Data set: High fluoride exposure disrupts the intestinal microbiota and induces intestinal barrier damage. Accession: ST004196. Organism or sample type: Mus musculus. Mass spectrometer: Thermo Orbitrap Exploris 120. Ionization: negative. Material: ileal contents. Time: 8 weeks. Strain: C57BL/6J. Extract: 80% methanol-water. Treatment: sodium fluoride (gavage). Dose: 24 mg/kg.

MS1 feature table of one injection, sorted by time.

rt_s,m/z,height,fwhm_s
32,681.377,5.7e5,2
32,426.882,5.1e5,2
32,701.885,4.9e5,2
32,816.864,4.7e5,2
32,804.844,4.5e5,2
32,689.866,4.2e5,2
32,688.866,4.0e5,2
32,114.989,3.9e5,3
32,276.953,1.8e6,3
32,532.871,1.1e6,3
32,630.876,1.0e6,2
32,746.855,9.5e5,2
32,312.902,9.0e5,3
32,631.876,7.9e5,2
32,488.901,5.0e5,2
32,308.905,4.3e5,2
32,406.910,4.0e5,2
32,601.019,2.3e6,1
32,289.948,1.4e6,3
32,714.998,7.0e5,1
32,716.997,7.0e5,1
32,730.975,5.6e5,1
32,716.000,5.2e5,1
32,291.946,4.3e5,3
32,278.907,3.9e5,3
32,503.016,1.7e6,1
32,616.996,1.3e6,2
32,375.125,6.5e5,1
32,505.014,6.3e5,1
33,454.926,2.5e6,1
33,441.045,2.3e6,1
33,470.903,2.0e6,1
33,382.022,1.6e6,1
33,307.150,1.5e6,2
33,222.037,1.2e6,1
33,268.042,1.2e6,1
33,401.064,1.0e6,1
33,571.004,8.6e5,1
33,472.901,6.4e5,2
33,275.056,6.1e5,2
33,584.884,4.6e5,1
33,327.065,3.5e6,1
33,509.033,2.6e6,1
33,356.923,2.2e6,1
33,287.084,1.8e6,2
33,522.913,1.5e6,1
33,590.901,1.1e6,1
33,658.888,6.5e5,2
33,290.024,6.2e5,1
33,691.001,6.1e5,1
33,216.937,4.4e5,1
33,476.920,3.5e6,1
33,544.908,2.7e6,1
33,395.052,2.5e6,1
33,242.943,2.4e6,2
33,424.909,2.1e6,1
33,612.895,1.8e6,1
33,355.071,1.8e6,2
33,336.029,1.8e6,2
33,492.897,1.6e6,1
33,423.058,1.5e6,2
33,577.020,1.4e6,1
33,645.007,1.1e6,1
33,404.017,8.5e5,1
33,712.995,6.7e5,1
33,358.011,5.5e5,1
33,411.029,5.5e5,1
34,463.040,3.0e6,2
34,531.028,2.2e6,2
34,310.929,2.0e6,2
34,288.119,1.8e6,2
34,599.015,1.6e6,2
34,667.002,1.5e6,1
34,491.046,1.3e6,2
34,560.884,1.2e6,1
34,472.004,1.1e6,1
34,628.870,9.8e5,1
34,680.882,9.7e5,2
34,614.990,9.5e5,1
34,559.033,9.0e5,1
34,479.015,8.9e5,1
34,547.002,8.3e5,1
34,539.991,7.2e5,1
34,802.975,7.0e5,1
34,696.857,7.0e5,1
34,748.870,5.2e5,1
34,607.978,5.0e5,1
34,870.963,4.6e5,1
34,242.114,4.5e5,1
34,642.995,4.3e5,2
34,514.890,3.1e6,2
34,446.902,2.9e6,2
34,634.889,2.8e6,2
34,702.877,1.7e6,2
34,349.059,1.5e6,3
34,734.989,1.1e6,2
34,281.072,1.0e6,3
34,394.890,1.0e6,3
34,682.977,8.4e5,2
34,627.020,7.7e5,2
34,462.877,7.3e5,2
34,750.963,6.6e5,1
34,818.950,6.4e5,1
34,695.009,6.3e5,1
34,838.851,6.3e5,1
34,764.845,5.2e5,1
34,766.940,5.1e5,1
34,886.937,4.7e5,1
34,675.966,4.2e5,1
34,710.985,4.0e5,2
34,582.877,2.8e6,2
34,650.864,2.4e6,2
34,485.034,2.2e6,2
34,621.009,2.0e6,2
34,553.021,1.8e6,2
34,718.851,1.6e6,2
34,568.996,1.1e6,2
34,213.085,1.1e6,3
34,786.838,1.1e6,2
34,770.863,1.1e6,2
34,598.852,9.8e5,2
34,666.839,9.8e5,1
34,734.825,8.8e5,2
34,802.812,8.5e5,1
34,854.825,7.3e5,1
34,375.138,6.7e5,2
34,922.812,5.4e5,1
34,365.033,4.0e5,2
34,507.021,4.0e5,2
34,832.832,3.9e5,1
34,797.836,3.9e5,1
34,426.011,2.9e6,2
34,581.028,2.9e6,2
34,493.999,2.2e6,2
34,688.996,1.9e6,2
34,417.047,1.8e6,2
34,756.983,1.5e6,2
34,629.973,1.5e6,2
34,704.970,1.4e6,2
34,636.983,1.3e6,2
34,772.957,1.2e6,2
34,840.944,1.1e6,2
34,860.845,1.1e6,2
34,530.865,8.9e5,2
34,824.971,8.6e5,2
34,380.006,8.5e5,2
34,312.018,7.3e5,3
34,244.031,7.0e5,3
34,892.956,6.9e5,1
34,729.848,6.9e5,1
34,908.931,6.8e5,2
34,763.842,6.3e5,1
34,720.942,6.1e5,1
34,928.834,5.7e5,1
34,721.861,5.6e5,1
34,765.947,5.5e5,2
34,687.867,5.3e5,1
34,846.960,5.2e5,2
34,844.874,4.9e5,1
34,870.800,4.7e5,1
34,976.921,4.7e5,1
34,652.955,4.5e5,2
34,892.878,4.4e5,1
34,830.987,4.2e5,1
34,914.949,4.0e5,1
35,513.041,3.4e6,2
35,358.023,3.2e6,3
35,824.806,2.7e6,2
35,876.819,2.2e6,2
35,792.858,2.1e6,1
35,649.015,2.0e6,2
35,561.986,2.0e6,2
35,597.002,1.7e6,2
35,577.960,1.4e6,2
35,892.793,1.4e6,2
35,645.947,1.4e6,2
35,717.002,1.4e6,2
35,706.851,1.3e6,1
35,774.838,1.3e6,1
35,697.961,1.1e6,2
35,732.858,1.1e6,1
35,501.008,1.0e6,3
35,944.806,1.0e6,1
35,441.985,9.9e5,2
35,960.780,9.8e5,1
35,784.990,9.2e5,1
35,698.864,8.9e5,1
35,664.870,8.8e5,1
35,781.921,8.2e5,2
35,868.952,8.2e5,1
35,638.864,8.1e5,1
35,766.851,7.9e5,1
35,782.826,7.8e5,1
35,856.917,7.8e5,1
35,630.876,6.5e5,1
35,833.933,6.2e5,1
35,737.834,5.9e5,1
35,788.929,5.9e5,1
35,924.905,5.8e5,1
35,690.877,5.8e5,1
35,804.899,5.5e5,1
35,748.832,5.4e5,1
35,433.021,5.2e5,2
35,849.907,5.1e5,1
35,850.812,4.8e5,1
35,593.933,4.6e5,1
35,418.881,4.2e5,1
35,416.882,3.6e6,1
35,290.036,3.4e6,3
35,348.895,2.3e6,2
35,529.014,2.1e6,2
35,461.027,2.0e6,2
35,664.989,1.7e6,2
35,393.039,1.5e6,2
35,732.976,1.5e6,2
35,772.792,1.3e6,1
35,713.934,1.2e6,1
35,800.965,1.2e6,1
35,509.973,1.2e6,2
35,714.838,1.1e6,1
35,704.806,1.1e6,1
35,840.779,1.1e6,1
35,636.818,1.0e6,1
35,568.831,9.7e5,1
35,622.844,9.4e5,1
35,554.855,9.1e5,1
35,373.997,8.7e5,2
35,280.908,8.7e5,2
35,680.963,8.4e5,1
35,908.766,8.1e5,1
35,196.947,7.8e5,2
35,842.825,7.0e5,1
35,500.844,6.8e5,1
35,257.065,6.6e5,2
35,612.975,6.3e5,1
35,816.940,5.7e5,2
35,748.950,5.6e5,2
35,936.938,5.5e5,1
35,544.988,5.2e5,1
35,477.001,4.9e5,1
35,736.913,4.9e5,1
35,395.980,4.6e5,2
35,799.884,8.5e5,1
35,679.882,7.9e5,1
35,747.871,5.3e5,1
35,815.857,4.7e5,1
36,240.010,3.5e6,1
36,335.008,3.1e6,1
36,267.020,2.9e6,1
36,443.971,2.6e6,1
36,402.995,2.4e6,1
36,417.011,1.9e6,1
36,511.959,1.8e6,1
36,459.945,1.8e6,1
36,391.957,1.6e6,1
36,418.969,1.3e6,1
36,323.971,1.2e6,1
36,685.141,1.2e6,1
36,523.088,1.2e6,1
36,598.006,4.9e5,1
36,349.023,3.2e6,1
36,327.969,2.8e6,1
36,617.154,2.8e6,2
36,847.193,1.9e6,1
36,395.956,1.8e6,1
36,281.086,1.5e6,1
36,221.999,1.3e6,1
36,326.057,9.5e5,1
36,795.180,8.8e5,1
36,289.986,8.1e5,1
36,394.044,7.4e5,1
36,915.180,7.2e5,1
36,631.170,5.1e5,1
36,231.059,3.4e6,1
36,258.070,3.1e6,1
36,245.075,2.7e6,1
36,299.097,2.5e6,1
36,259.982,2.4e6,1
36,360.045,2.2e6,1
36,313.113,1.8e6,1
36,194.103,1.8e6,1
36,503.160,1.7e6,2
36,319.019,1.4e6,1
36,338.990,1.4e6,1
36,563.181,1.3e6,1
36,285.081,1.2e6,1
36,200.017,1.1e6,1
36,529.138,1.0e6,1
36,236.015,1.0e6,1
36,320.100,8.2e5,1
36,865.254,8.1e5,1
36,254.025,7.5e5,1
36,301.008,6.6e5,1
36,608.203,6.5e5,1
36,207.968,4.9e5,1
36,193.990,4.2e5,1
36,302.146,4.2e5,1
36,265.047,3.4e6,1
36,858.215,3.3e6,1
36,487.177,3.3e6,1
36,460.166,3.1e6,1
36,665.213,3.0e6,2
36,811.282,3.0e6,1
36,279.026,2.9e6,1
36,334.125,2.5e6,1
36,797.266,2.4e6,1
36,446.150,2.2e6,1
36,341.108,2.1e6,2
36,473.161,1.9e6,1
36,214.033,1.8e6,1
36,74.025,1.5e6,1
36,770.256,1.3e6,1
36,315.024,1.3e6,1
36,439.054,1.3e6,1
36,649.229,1.3e6,1
36,273.070,1.2e6,1
36,873.271,1.2e6,2
36,534.110,1.1e6,1
36,79.025,1.1e6,1
36,635.214,8.3e5,1
36,696.162,8.2e5,1
36,520.188,7.9e5,1
36,273.112,7.6e5,1
36,425.038,7.4e5,1
36,269.087,7.4e5,1
36,202.083,5.8e5,3
36,161.056,4.5e5,2
36,469.117,4.4e5,1
37,327.140,3.3e6,1
37,313.125,2.5e6,1
37,417.999,2.0e6,1
37,119.035,1.7e6,3
37,474.146,1.6e6,3
37,286.977,1.5e6,2
37,521.033,1.5e6,1
37,798.248,1.4e6,1
37,344.101,1.4e6,1
37,613.119,1.4e6,2
37,642.191,1.2e6,3
37,784.272,1.0e6,1
37,474.182,1.0e6,1
37,501.192,9.3e5,1
37,440.039,8.9e5,1
37,315.080,8.9e5,1
37,302.135,8.9e5,3
37,543.015,8.5e5,1
37,813.270,8.0e5,1
37,622.219,6.3e5,2
37,274.140,6.0e5,3
37,270.076,6.0e5,1
37,564.996,5.9e5,1
37,205.083,5.3e5,1
37,343.123,4.9e5,1
37,309.016,4.7e5,1
37,283.104,4.5e5,3
37,937.224,2.5e6,2
37,562.197,1.2e6,1
37,113.024,1.2e6,3
37,396.018,1.2e6,2
37,174.088,1.0e6,3
37,87.804,9.9e5,3
37,423.132,9.7e5,3
37,312.093,9.3e5,2
37,164.038,9.1e5,3
37,175.072,8.3e5,3
37,769.176,8.2e5,1
37,328.962,8.1e5,1
37,102.957,7.4e5,1
37,314.109,5.7e5,2
37,627.134,5.5e5,1
37,624.064,5.2e5,1
37,548.182,4.2e5,1
37,326.109,3.6e6,2
37,286.060,2.9e6,3
37,848.186,2.7e6,2
37,499.050,2.2e6,2
37,204.004,1.9e6,2
37,328.124,1.7e6,2
37,553.153,1.5e6,3
37,263.083,1.2e6,2
37,538.097,1.1e6,2
37,374.036,1.1e6,2
37,277.069,9.6e5,2
37,929.303,9.5e5,2
37,88.988,8.4e5,3
37,665.173,7.3e5,3
37,358.092,6.8e5,2
37,143.035,6.4e5,3
37,438.128,5.4e5,2
37,102.056,5.0e5,3
37,900.185,4.9e5,2
37,501.046,4.9e5,1
37,265.080,4.2e5,1
37,307.114,4.2e5,1
37,502.177,2.5e6,2
37,591.137,2.2e6,3
37,305.064,1.6e6,2
37,468.139,1.5e6,2
37,275.053,1.5e6,4
37,605.152,1.5e6,1
